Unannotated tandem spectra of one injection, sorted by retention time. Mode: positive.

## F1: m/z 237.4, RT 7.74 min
mass/charge | Relative
200.9 | 5
209.0 | 100
210.0 | 3
213.9 | 9
217.1 | 10
218.1 | 8
219.0 | 8
220.0 | 15
221.1 | 5

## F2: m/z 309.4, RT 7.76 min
mass/charge | Relative
204.1 | 9
207.1 | 9
210.9 | 8
221.0 | 45
232.8 | 33
249.0 | 11
250.0 | 8
253.1 | 46
257.5 | 8
261.1 | 5
263.1 | 5
264.0 | 7
265.3 | 25
272.0 | 17
273.3 | 16
281.1 | 13
288.5 | 12
289.2 | 11
290.1 | 5
291.2 | 100
293.1 | 8
297.2 | 15

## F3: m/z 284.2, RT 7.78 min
mass/charge | Relative
201.0 | 12
205.0 | 8
210.1 | 6
212.0 | 8
217.7 | 26
222.2 | 8
222.8 | 16
224.1 | 100
226.8 | 5
234.2 | 9
236.2 | 34
239.1 | 14
240.1 | 10
246.2 | 17
247.0 | 21
252.1 | 9
264.2 | 32
265.0 | 50
267.1 | 9
269.1 | 6
270.1 | 11
277.6 | 6

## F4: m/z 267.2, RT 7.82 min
mass/charge | Relative
208.4 | 5
209.0 | 17
210.0 | 12
211.0 | 5
220.9 | 13
224.5 | 14
225.1 | 5
230.0 | 6
231.1 | 17
237.2 | 25
238.1 | 4
240.2 | 7
247.2 | 40
248.0 | 3
249.2 | 100
250.1 | 3
252.0 | 9
260.3 | 14
261.0 | 14
264.8 | 7

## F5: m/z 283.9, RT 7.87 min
mass/charge | Relative
200.9 | 46
208.1 | 13
210.1 | 48
220.1 | 7
222.1 | 15
224.1 | 45
227.0 | 23
239.0 | 8
240.1 | 47
241.1 | 6
247.3 | 23
248.2 | 7
263.9 | 100
265.0 | 60
265.4 | 8
266.1 | 41
267.1 | 25
268.2 | 22
271.0 | 7
273.0 | 7
278.7 | 10
281.4 | 9

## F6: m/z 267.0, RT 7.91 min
mass/charge | Relative
205.0 | 6
205.8 | 5
210.1 | 3
211.1 | 8
213.0 | 9
222.2 | 4
223.0 | 6
225.0 | 4
230.9 | 7
234.1 | 3
239.3 | 4
247.1 | 29
248.2 | 12
249.1 | 100
256.0 | 4
267.1 | 5

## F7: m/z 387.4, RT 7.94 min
mass/charge | Relative
214.9 | 14
230.9 | 22
251.2 | 19
264.8 | 12
281.1 | 100
282.2 | 11
297.2 | 27
367.8 | 13
369.2 | 39
372.6 | 23

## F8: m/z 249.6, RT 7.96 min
mass/charge | Relative
203.1 | 3
205.1 | 3
213.1 | 34
229.7 | 10
230.2 | 8
231.2 | 100
232.0 | 14
232.2 | 3
233.0 | 10
240.0 | 6
247.0 | 5

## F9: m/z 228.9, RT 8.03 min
mass/charge | Relative
200.9 | 19
208.9 | 87
211.1 | 54
212.2 | 51
213.1 | 5
215.0 | 11
216.5 | 8
217.5 | 10
219.1 | 100
219.5 | 12
227.2 | 26
229.3 | 9

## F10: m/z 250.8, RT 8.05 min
mass/charge | Relative
203.0 | 31
204.9 | 7
206.1 | 5
207.1 | 4
209.0 | 24
210.0 | 13
213.0 | 13
214.1 | 10
215.1 | 59
215.5 | 4
221.0 | 4
224.2 | 6
229.2 | 9
231.0 | 100
232.1 | 40
233.1 | 41
234.2 | 16
239.1 | 8
240.0 | 11
248.7 | 4
251.1 | 10

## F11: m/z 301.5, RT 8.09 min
mass/charge | Relative
202.2 | 13
203.1 | 29
204.0 | 24
205.1 | 41
210.9 | 17
213.1 | 48
221.2 | 38
222.2 | 21
223.1 | 58
227.1 | 61
237.2 | 24
240.2 | 54
241.2 | 100
255.2 | 21
256.1 | 19
260.9 | 18
273.3 | 35
282.2 | 46
283.1 | 73
290.1 | 23
299.7 | 14
301.3 | 16

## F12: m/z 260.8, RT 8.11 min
mass/charge | Relative
201.0 | 11
203.1 | 60
204.0 | 9
214.0 | 28
216.0 | 5
217.0 | 4
221.4 | 11
230.1 | 5
233.3 | 6
237.0 | 22
239.9 | 5
241.0 | 11
241.8 | 60
243.1 | 100
247.9 | 51
250.1 | 7
260.5 | 24

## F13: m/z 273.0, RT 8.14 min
mass/charge | Relative
209.0 | 7
211.2 | 4
212.2 | 100
213.1 | 13
215.2 | 5
229.0 | 14
229.7 | 5
231.0 | 8
235.2 | 19
235.9 | 3
239.0 | 9
240.1 | 7
245.0 | 4
253.2 | 23
255.1 | 15
256.0 | 31
273.1 | 9

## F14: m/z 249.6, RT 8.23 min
mass/charge | Relative
207.2 | 5
213.2 | 8
222.2 | 4
223.0 | 3
230.1 | 6
231.1 | 100
232.1 | 23
233.0 | 11
235.2 | 4
238.7 | 7

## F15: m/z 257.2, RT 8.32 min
mass/charge | Relative
200.1 | 9
201.0 | 7
202.0 | 25
213.2 | 25
219.1 | 63
220.3 | 5
224.9 | 22
226.0 | 5
227.1 | 12
227.9 | 13
230.3 | 6
236.0 | 22
237.2 | 98
238.1 | 26
239.1 | 100
240.2 | 62
240.9 | 28
242.7 | 10
253.6 | 17
254.3 | 7
255.1 | 12
257.3 | 4

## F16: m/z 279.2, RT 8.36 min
mass/charge | Relative
201.0 | 25
203.0 | 6
219.0 | 100
221.0 | 4
222.0 | 4
231.1 | 15
233.1 | 6
235.1 | 54
241.1 | 9
242.1 | 6
243.0 | 4
244.2 | 4
259.2 | 9
261.1 | 7

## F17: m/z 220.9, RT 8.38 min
mass/charge | Relative
200.9 | 11
202.1 | 14
203.1 | 100
204.0 | 5
205.0 | 5
206.1 | 3
206.9 | 14
221.0 | 4

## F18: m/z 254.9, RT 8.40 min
mass/charge | Relative
206.9 | 11
211.0 | 11
213.0 | 5
217.2 | 19
218.1 | 5
219.1 | 51
224.8 | 14
231.2 | 7
235.2 | 96
236.1 | 7
237.1 | 100
241.0 | 4
243.2 | 11
253.1 | 10
254.8 | 10
255.3 | 8

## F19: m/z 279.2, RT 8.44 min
mass/charge | Relative
201.0 | 64
203.2 | 4
205.1 | 5
205.9 | 12
206.4 | 5
208.0 | 4
217.2 | 24
219.0 | 100
220.0 | 10
221.2 | 44
223.1 | 3
233.1 | 5
235.1 | 8
241.1 | 9
257.1 | 5
259.1 | 52
261.1 | 19
268.3 | 8
275.2 | 10
279.1 | 6

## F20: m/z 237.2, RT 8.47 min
mass/charge | Relative
201.2 | 20
203.0 | 13
207.0 | 8
209.1 | 100
210.0 | 23
217.0 | 71
217.9 | 6
219.1 | 75
223.9 | 6
225.9 | 6
235.5 | 8

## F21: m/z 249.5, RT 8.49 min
mass/charge | Relative
203.0 | 8
204.9 | 15
205.2 | 13
207.0 | 11
213.2 | 25
219.2 | 7
231.2 | 100
232.0 | 16
233.0 | 21
235.0 | 5
238.0 | 10
248.0 | 6

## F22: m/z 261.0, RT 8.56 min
mass/charge | Relative
201.1 | 34
203.1 | 27
204.9 | 15
212.2 | 10
213.1 | 21
214.9 | 8
218.0 | 5
218.9 | 7
225.5 | 17
229.9 | 3
233.3 | 18
239.0 | 41
241.2 | 69
242.0 | 39
242.3 | 9
243.0 | 100
244.1 | 15
244.9 | 6
246.0 | 7
246.9 | 15
247.8 | 4
250.9 | 8

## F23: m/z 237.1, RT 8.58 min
mass/charge | Relative
201.4 | 6
202.1 | 4
203.1 | 4
207.1 | 92
208.1 | 17
209.0 | 100
211.9 | 6
217.1 | 41
218.1 | 3
219.1 | 47
220.0 | 4
222.8 | 5
226.8 | 16
228.9 | 5

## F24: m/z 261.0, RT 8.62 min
mass/charge | Relative
200.3 | 24
200.8 | 52
203.1 | 14
214.0 | 4
214.9 | 35
216.0 | 4
219.3 | 7
229.0 | 7
231.0 | 29
232.1 | 15
233.0 | 44
238.8 | 4
241.0 | 81
241.3 | 7
242.0 | 100
242.8 | 50
247.9 | 7
250.0 | 6
259.0 | 8
260.7 | 5

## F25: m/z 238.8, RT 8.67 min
mass/charge | Relative
201.1 | 16
207.3 | 6
209.0 | 100
210.1 | 38
211.1 | 18
212.1 | 10
219.0 | 19
220.1 | 10
221.0 | 75
228.7 | 6

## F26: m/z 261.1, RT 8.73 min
mass/charge | Relative
203.0 | 19
207.0 | 15
215.0 | 25
218.1 | 5
219.7 | 8
224.7 | 11
226.9 | 28
228.0 | 15
229.9 | 31
231.1 | 12
241.0 | 100
241.9 | 25
243.2 | 39
244.1 | 11
246.9 | 45
249.2 | 24
249.9 | 9
251.0 | 6
258.0 | 10

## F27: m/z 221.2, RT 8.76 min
mass/charge | Relative
201.1 | 41
203.0 | 100
203.3 | 6
204.9 | 10
208.0 | 5
208.9 | 3
218.9 | 10
220.9 | 4

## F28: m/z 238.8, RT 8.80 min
mass/charge | Relative
200.0 | 8
201.2 | 6
203.0 | 29
209.1 | 100
210.2 | 23
211.1 | 4
219.1 | 28
221.1 | 58
224.9 | 6
227.0 | 7
229.1 | 7
239.2 | 8

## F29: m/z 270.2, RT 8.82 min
mass/charge | Relative
204.9 | 14
209.0 | 39
213.0 | 4
233.1 | 17
235.1 | 8
235.9 | 9
237.0 | 100
237.4 | 3
238.1 | 10
238.5 | 4
251.1 | 50
252.1 | 18
253.1 | 5
254.1 | 4

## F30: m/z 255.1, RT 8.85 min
mass/charge | Relative
201.1 | 20
207.1 | 9
208.3 | 37
209.2 | 15
213.0 | 4
217.0 | 13
219.2 | 21
220.8 | 6
222.0 | 12
223.2 | 15
227.1 | 34
228.2 | 6
235.1 | 100
237.1 | 47
239.3 | 18
239.9 | 12
253.1 | 14

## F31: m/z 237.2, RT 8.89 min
mass/charge | Relative
201.1 | 11
207.0 | 14
209.1 | 100
210.0 | 11
216.9 | 20
218.0 | 6
219.2 | 34
220.0 | 9
223.7 | 5
226.6 | 3
236.9 | 5

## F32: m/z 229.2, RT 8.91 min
mass/charge | Relative
200.3 | 5
208.0 | 8
209.0 | 100
209.3 | 11
210.1 | 22
210.8 | 41
213.1 | 35
214.5 | 8
215.0 | 5
227.5 | 4

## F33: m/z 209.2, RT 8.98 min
mass/charge | Relative
209.0 | 100

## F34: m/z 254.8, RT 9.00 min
mass/charge | Relative
201.3 | 7
207.1 | 12
208.2 | 7
208.9 | 4
211.0 | 6
218.1 | 8
218.6 | 10
219.1 | 7
220.2 | 11
220.9 | 27
221.3 | 4
227.2 | 8
228.0 | 3
235.0 | 45
235.7 | 12
236.1 | 6
237.0 | 100
241.0 | 10
241.9 | 5
252.7 | 4
254.8 | 5

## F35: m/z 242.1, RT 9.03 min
mass/charge | Relative
201.0 | 11
203.9 | 7
205.1 | 63
209.8 | 7
212.1 | 10
213.3 | 23
215.2 | 19
217.8 | 5
222.0 | 8
223.0 | 100
224.0 | 23
225.2 | 17
229.3 | 4
236.6 | 12

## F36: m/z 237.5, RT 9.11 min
mass/charge | Relative
200.0 | 5
201.9 | 4
209.1 | 100
209.9 | 6
217.1 | 13
218.3 | 10
219.1 | 47
221.0 | 4

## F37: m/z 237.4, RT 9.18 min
mass/charge | Relative
201.0 | 19
201.9 | 12
202.9 | 6
209.1 | 100
209.9 | 26
217.0 | 38
218.2 | 25
219.1 | 72
220.1 | 34
221.1 | 19
222.0 | 9
223.9 | 8
235.0 | 8

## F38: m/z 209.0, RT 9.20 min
mass/charge | Relative
205.7 | 26
208.7 | 100

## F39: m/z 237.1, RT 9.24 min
mass/charge | Relative
202.1 | 5
206.9 | 13
209.1 | 100
209.6 | 4
214.8 | 6
217.1 | 11
217.9 | 3
219.2 | 21
220.9 | 7
235.0 | 3

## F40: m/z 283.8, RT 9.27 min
mass/charge | Relative
200.9 | 34
202.0 | 4
204.2 | 17
209.1 | 8
225.0 | 11
226.7 | 4
230.0 | 22
237.8 | 30
241.1 | 8
246.1 | 11
247.1 | 20
247.4 | 7
253.9 | 4
255.0 | 25
256.1 | 22
262.1 | 11
263.4 | 43
264.0 | 13
265.2 | 100
270.8 | 15
273.0 | 4
284.0 | 3

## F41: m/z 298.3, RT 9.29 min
mass/charge | Relative
208.0 | 6
223.9 | 3
227.3 | 5
238.2 | 100
239.1 | 9
243.0 | 5
260.2 | 4
261.2 | 8
261.8 | 4
262.3 | 6
263.0 | 7
268.2 | 4
270.9 | 4
278.2 | 18
279.1 | 33
279.9 | 6
285.8 | 5
296.0 | 9

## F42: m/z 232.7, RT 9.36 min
mass/charge | Relative
203.1 | 58
204.2 | 24
205.0 | 20
205.9 | 3
210.5 | 5
211.0 | 6
213.0 | 76
214.0 | 7
215.1 | 100
215.8 | 15
217.8 | 8
220.9 | 19
222.1 | 3

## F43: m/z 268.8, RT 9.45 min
mass/charge | Relative
205.2 | 9
207.9 | 7
209.1 | 54
210.2 | 6
211.0 | 5
222.0 | 4
228.1 | 4
231.1 | 4
233.2 | 7
235.0 | 5
237.0 | 100
237.9 | 17
240.0 | 4
249.1 | 24
250.1 | 9
251.2 | 30
252.1 | 12

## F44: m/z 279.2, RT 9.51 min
mass/charge | Relative
201.0 | 21
205.2 | 4
219.1 | 100
220.1 | 6
221.0 | 10
231.1 | 7
232.0 | 5
234.0 | 4
256.1 | 4
259.2 | 13
260.0 | 15
261.1 | 11

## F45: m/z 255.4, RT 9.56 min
mass/charge | Relative
201.2 | 26
201.9 | 4
208.2 | 20
211.1 | 13
219.0 | 19
221.0 | 17
227.9 | 14
235.2 | 75
236.2 | 23
237.1 | 100
238.2 | 8
239.1 | 4
241.9 | 19
243.1 | 8
255.1 | 4

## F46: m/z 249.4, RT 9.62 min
mass/charge | Relative
201.1 | 12
202.2 | 12
203.3 | 24
203.9 | 3
205.1 | 3
208.1 | 3
213.0 | 24
214.4 | 20
221.2 | 3
222.2 | 5
229.1 | 100
230.1 | 42
231.1 | 56
232.1 | 13
232.4 | 4
233.0 | 14
238.2 | 3
242.5 | 5
247.2 | 11
249.6 | 7

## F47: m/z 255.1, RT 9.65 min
mass/charge | Relative
206.9 | 36
208.9 | 19
210.1 | 11
210.9 | 4
214.9 | 7
217.0 | 59
219.1 | 19
221.1 | 20
223.1 | 5
225.1 | 28
226.0 | 6
228.0 | 10
228.9 | 10
233.1 | 6
235.0 | 93
236.1 | 4
237.1 | 100
237.4 | 10
239.1 | 12
240.0 | 33
241.1 | 6
253.1 | 6

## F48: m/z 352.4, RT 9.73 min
mass/charge | Relative
231.1 | 10
242.3 | 7
259.7 | 6
264.3 | 3
274.9 | 5
289.6 | 6
295.0 | 5
321.0 | 3
327.6 | 12
329.3 | 100
329.8 | 59
330.8 | 29
331.1 | 5
333.4 | 4
334.5 | 7
336.9 | 12
348.4 | 15

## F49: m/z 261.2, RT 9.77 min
mass/charge | Relative
200.1 | 6
201.1 | 33
202.9 | 13
215.0 | 21
216.1 | 8
217.1 | 21
229.9 | 32
233.2 | 5
234.1 | 23
236.9 | 6
239.7 | 6
241.0 | 43
241.8 | 15
242.4 | 3
243.1 | 100
243.9 | 11
244.9 | 17
247.0 | 8
259.0 | 6
259.7 | 15
261.0 | 3

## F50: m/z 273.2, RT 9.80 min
mass/charge | Relative
201.3 | 22
209.9 | 8
210.9 | 32
212.1 | 10
213.0 | 27
215.1 | 47
225.9 | 16
229.2 | 43
231.2 | 20
240.3 | 20
241.3 | 19
244.9 | 20
249.0 | 100
251.1 | 11
253.1 | 69
254.2 | 63
255.0 | 60
257.2 | 30
260.0 | 23
264.5 | 11
271.3 | 12
273.1 | 25

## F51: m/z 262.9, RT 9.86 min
mass/charge | Relative
203.1 | 92
207.0 | 16
208.1 | 11
217.1 | 9
226.1 | 6
227.1 | 18
243.2 | 13
244.1 | 4
245.1 | 100
261.1 | 5
263.2 | 10

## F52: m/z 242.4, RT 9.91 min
mass/charge | Relative
200.0 | 8
204.1 | 24
205.1 | 12
208.4 | 7
212.2 | 22
214.9 | 3
220.9 | 79
222.1 | 44
223.1 | 100
224.0 | 7
225.1 | 36
225.9 | 5
226.9 | 6
228.8 | 21
232.1 | 12
238.1 | 7

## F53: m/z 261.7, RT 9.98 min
mass/charge | Relative
202.2 | 21
203.1 | 9
216.1 | 22
217.0 | 16
220.0 | 21
223.1 | 19
225.9 | 17
227.0 | 15
229.0 | 6
231.2 | 7
232.1 | 11
232.8 | 3
239.6 | 12
241.1 | 9
243.1 | 100
244.2 | 12
245.9 | 46
257.0 | 3
260.0 | 50

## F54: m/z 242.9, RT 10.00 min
mass/charge | Relative
200.8 | 15
205.1 | 9
207.0 | 6
215.0 | 4
223.2 | 100
225.0 | 34
225.9 | 6
227.1 | 30
229.0 | 32
233.2 | 7
243.0 | 19

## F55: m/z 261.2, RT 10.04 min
mass/charge | Relative
200.1 | 23
200.9 | 16
204.7 | 13
205.3 | 48
214.1 | 28
215.1 | 23
217.5 | 15
219.1 | 8
223.0 | 12
224.0 | 8
224.9 | 15
231.1 | 8
233.1 | 20
239.8 | 7
241.2 | 100
242.1 | 31
243.2 | 86
245.9 | 13
248.0 | 30
249.0 | 16
251.0 | 7
261.1 | 13

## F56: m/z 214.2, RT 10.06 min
mass/charge | Relative
204.6 | 100
214.1 | 82

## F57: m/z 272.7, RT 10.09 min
mass/charge | Relative
200.9 | 32
202.0 | 21
203.1 | 46
212.2 | 76
215.2 | 68
215.5 | 19
221.0 | 34
235.1 | 37
240.3 | 100
241.3 | 86
250.8 | 47
251.3 | 27
253.2 | 58
254.0 | 90
254.3 | 19
255.0 | 35
256.3 | 64
257.6 | 18
260.4 | 34
263.6 | 43
264.0 | 38
271.0 | 33

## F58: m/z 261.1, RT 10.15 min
mass/charge | Relative
201.1 | 6
202.0 | 14
202.9 | 18
215.1 | 17
217.2 | 17
221.0 | 32
224.0 | 12
227.0 | 14
230.1 | 20
231.0 | 7
237.1 | 28
238.7 | 10
240.0 | 8
241.1 | 40
242.2 | 53
243.1 | 100
244.7 | 9
246.9 | 5
248.0 | 20
248.4 | 4
251.3 | 8
254.6 | 5

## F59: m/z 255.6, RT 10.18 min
mass/charge | Relative
201.2 | 23
203.0 | 9
208.0 | 6
209.0 | 4
210.3 | 6
211.1 | 12
213.1 | 4
217.3 | 7
219.1 | 12
222.9 | 3
227.2 | 7
236.0 | 22
237.1 | 100
238.2 | 8
239.0 | 7
240.1 | 8
254.1 | 8

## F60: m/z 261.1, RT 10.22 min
mass/charge | Relative
203.1 | 15
215.1 | 10
217.1 | 21
220.1 | 15
222.9 | 5
225.0 | 22
227.0 | 14
232.2 | 14
233.2 | 29
238.7 | 6
241.0 | 80
242.1 | 15
243.2 | 100
244.1 | 29
250.6 | 4
257.8 | 13

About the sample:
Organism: Glutamicibacter arilaitensis
Mass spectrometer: impact
Treatment: untreated (no desferrioxamine)
Strain: JB182
Setting: large scale culture
Medium: 10% liquid cheese curd medium
Study: fractionated extractions JB182 qTOF Fractions D E F
Repository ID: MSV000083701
